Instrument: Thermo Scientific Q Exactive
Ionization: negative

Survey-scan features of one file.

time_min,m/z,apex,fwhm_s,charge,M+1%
5.85,209.004,5.4e5,17,-,-
5.85,140.997,4.6e5,3,-,-
5.85,932.025,4.1e5,9,-,-
5.86,920.044,1.9e6,9,2,59
5.87,305.023,2.5e8,15,1,9
5.87,838.544,1.7e6,8,-,-
5.87,142.022,1.0e6,3,-,-
5.87,280.978,4.4e5,10,-,-
5.87,389.030,4.0e6,11,1,12
5.87,799.046,9.2e5,8,-,-
5.87,468.702,8.3e5,10,1,9
5.87,140.998,7.3e5,2,-,-
5.87,550.616,4.8e5,9,-,-
5.88,645.015,5.1e5,7,2,65
5.90,141.017,8.7e8,22,1,5
5.90,225.024,2.1e6,17,-,-
5.90,222.913,1.7e6,12,-,-
5.90,387.274,5.5e5,6,-,-
5.90,850.022,5.3e5,12,-,-
5.91,305.196,8.1e5,5,-,-
5.91,223.128,7.0e5,6,-,-
5.91,308.031,4.3e5,8,-,-
5.93,127.997,1.5e6,12,-,-
5.93,121.030,1.0e6,4,-,-
5.93,727.019,6.5e5,14,2,60
5.93,686.017,5.5e5,16,-,-
5.93,985.007,5.4e5,12,-,-
5.94,364.060,7.8e5,15,-,-
5.94,144.024,4.4e5,18,-,-
5.96,903.005,7.4e5,17,-,-
5.96,99.006,4.8e5,7,-,-
5.97,155.002,1.3e6,6,-,-
5.98,141.070,9.7e6,6,1,5
5.98,138.988,4.9e5,9,-,-
5.99,492.990,7.8e5,17,1,18
5.99,99.006,5.8e5,4,-,-
5.99,528.066,4.3e5,15,-,-
6.00,200.054,4.2e6,16,1,8
6.00,345.015,2.6e6,16,-,-
6.00,427.018,1.7e6,16,-,-
6.00,656.996,1.1e6,15,1,24
6.00,181.009,9.2e5,7,-,-
6.00,821.002,9.0e5,19,-,-
6.00,509.021,8.7e5,20,1,13
6.01,738.999,1.1e6,19,-,-
6.01,574.993,1.1e6,21,-,-
6.01,282.057,8.7e5,15,1,10
6.01,410.987,7.0e5,16,1,9
6.01,446.063,6.5e5,15,-,-
6.02,140.964,7.7e6,3,1,5
6.02,263.012,1.7e6,16,-,-
6.02,222.914,9.7e5,4,1,5
6.02,304.854,9.3e5,4,1,8
6.02,386.784,5.3e5,7,1,9
6.03,140.963,8.4e6,3,1,5
6.05,141.070,7.1e6,5,-,-
6.05,179.038,7.7e5,5,-,-
6.06,201.025,6.2e5,10,-,-
6.06,389.291,5.5e5,59,1,22
6.06,387.271,4.3e5,5,-,-
6.06,245.043,4.3e5,5,-,-
6.07,181.009,9.6e5,10,-,-
6.07,299.006,5.2e5,25,-,-
6.07,138.988,5.0e5,5,-,-
6.08,99.006,5.9e5,5,-,-
6.10,127.997,9.4e5,3,-,-
6.10,156.028,8.8e5,6,-,-
6.10,141.000,4.4e5,5,-,-
6.11,126.905,5.0e5,4,-,-
6.13,141.071,5.0e6,9,1,5
6.13,99.006,6.5e5,6,-,-
6.14,85.999,5.2e5,5,-,-
6.14,320.034,4.4e5,7,-,-
6.14,390.000,4.0e5,12,-,-
6.15,118.051,2.8e6,17,-,-
6.15,119.017,2.4e6,8,1,4
6.15,179.038,1.4e6,7,1,7
6.15,156.028,1.3e6,4,1,5
6.15,155.071,4.1e5,9,-,-
6.16,143.991,3.7e6,6,1,2
6.16,203.028,1.1e6,3,1,6
6.16,112.986,4.4e5,5,-,-
6.16,113.061,4.0e5,6,-,-
6.17,227.065,4.7e5,3,-,-
6.18,130.087,7.7e5,107,-,-
6.18,279.092,4.5e5,7,1,8
6.20,147.946,1.4e6,33,-,-
6.20,149.945,6.1e5,32,-,-
6.20,114.936,5.7e5,5,-,-
6.22,126.905,1.3e6,6,-,-
6.23,146.966,6.1e6,8,-,-
6.24,125.899,8.6e5,6,-,-
6.24,138.988,4.2e5,20,-,-
6.25,140.963,2.3e6,5,-,-
6.25,156.991,1.9e6,29,-,-
6.25,74.024,1.1e6,18,-,-
6.25,105.017,7.8e5,19,-,-
6.26,116.929,5.0e5,16,-,-
6.29,140.963,1.3e6,3,-,-
6.30,134.866,4.1e5,11,-,-
6.32,85.999,1.0e6,66,-,-
6.33,140.963,1.2e6,5,-,-
6.33,129.056,5.2e5,205,-,-
6.34,116.072,4.0e5,118,-,-
6.39,145.062,2.1e6,18,1,6
6.41,195.051,3.4e6,11,1,7
6.42,87.009,4.7e5,161,-,-
6.43,217.003,3.3e6,26,1,6
6.43,114.936,8.6e5,16,-,-
6.43,171.958,8.2e5,43,1,4
6.43,119.035,6.5e5,16,-,-
6.43,145.050,4.8e5,12,1,7
6.44,201.025,1.3e6,26,-,-
6.44,146.908,9.0e5,41,1,3
6.44,141.071,8.3e5,5,1,4
6.44,180.923,4.9e5,15,-,-
6.46,123.902,9.5e6,129,1,2
6.47,155.874,8.3e5,10,-,-
6.47,141.071,7.1e5,5,-,-
6.47,140.964,6.7e5,6,1,4
6.47,186.038,4.3e5,18,1,6
6.49,132.868,2.4e6,16,-,-
6.49,134.865,1.9e6,5,-,-
6.49,141.070,7.9e5,5,-,-
6.49,136.863,6.3e5,17,-,-
6.52,104.035,3.3e6,24,-,-
6.58,145.014,4.7e6,7,1,6
6.58,101.024,1.2e6,8,1,7
6.61,136.024,4.5e5,18,1,7
6.63,133.014,7.1e6,19,1,6
6.63,114.936,9.3e5,68,-,-
6.64,141.071,4.1e5,4,-,-
6.66,146.046,8.9e5,14,-,-
6.72,116.935,4.3e5,50,-,-
6.72,115.004,1.8e6,9,1,6
6.73,141.071,4.3e5,8,-,-
6.73,140.963,4.2e5,5,-,-
6.76,306.076,3.3e6,14,1,11
6.76,127.897,1.4e6,127,-,-
6.77,316.117,1.4e6,14,1,10
6.77,242.080,5.3e5,16,1,8
6.80,140.963,4.1e5,3,-,-
6.83,141.071,4.2e5,4,-,-
6.84,131.083,1.2e6,20,-,-
6.84,174.088,9.8e5,20,-,-
6.88,140.963,4.0e5,5,-,-
6.91,251.071,1.5e6,7,1,9
7.08,188.056,2.5e6,7,1,7
7.08,214.049,1.6e6,19,1,6
7.16,401.130,8.1e5,22,1,15
7.20,117.019,6.2e6,8,1,6
7.20,73.029,8.1e5,55,1,6
7.22,179.056,6.7e5,21,1,6
7.22,239.077,4.2e5,19,1,8
7.41,103.004,6.5e5,60,1,3
7.48,128.035,4.6e5,20,1,7
7.48,102.056,3.8e5,11,1,8
7.50,146.046,2.9e6,11,1,6
7.52,98.025,9.5e5,16,1,6
7.62,328.058,8.2e5,20,1,9
7.63,133.014,2.0e7,14,1,6
7.63,306.076,9.9e6,16,1,11
7.63,136.024,1.2e6,14,1,6
7.63,115.004,1.1e6,13,1,7
7.75,114.936,5.8e5,61,-,-
8.20,382.550,4.2e5,7,-,-
8.28,132.868,6.3e5,50,-,-
8.29,154.062,4.3e5,83,1,8
8.41,96.960,8.5e6,6,-,-
8.43,110.985,4.4e5,10,-,-
8.44,147.946,6.1e5,63,1,4
8.59,346.056,6.2e5,9,-,-
8.60,382.550,8.6e5,6,1,5
8.63,174.016,4.2e5,10,-,-
8.63,606.074,4.0e5,7,1,18
8.71,333.059,5.1e5,7,1,9
8.73,662.102,9.3e5,8,1,22
8.74,126.905,5.8e5,6,-,-
8.85,160.935,4.5e5,16,-,-
8.85,143.915,4.2e5,52,-,-
8.86,116.929,1.6e6,27,-,-
8.87,99.926,5.8e5,25,-,-
8.88,158.939,7.6e5,18,-,-
8.92,173.009,4.0e5,7,1,9
9.11,275.125,4.1e5,7,1,11
9.18,147.030,8.5e5,17,-,-
9.19,426.022,1.7e6,13,1,9
9.28,134.047,4.8e5,212,-,-
9.29,194.906,4.6e5,38,-,-
9.29,252.486,4.4e5,6,-,-
9.30,191.020,9.0e6,7,1,8
9.30,111.009,7.2e5,7,1,11
9.30,194.030,4.5e5,4,-,-
9.30,294.993,4.4e5,2,-,-
9.31,169.985,4.4e5,7,-,-
9.33,579.026,5.9e5,6,1,16
9.33,196.976,5.6e5,5,1,4
9.34,96.961,3.8e6,3,-,-
9.34,88.988,1.3e6,18,1,2
9.34,176.926,1.1e6,4,-,-
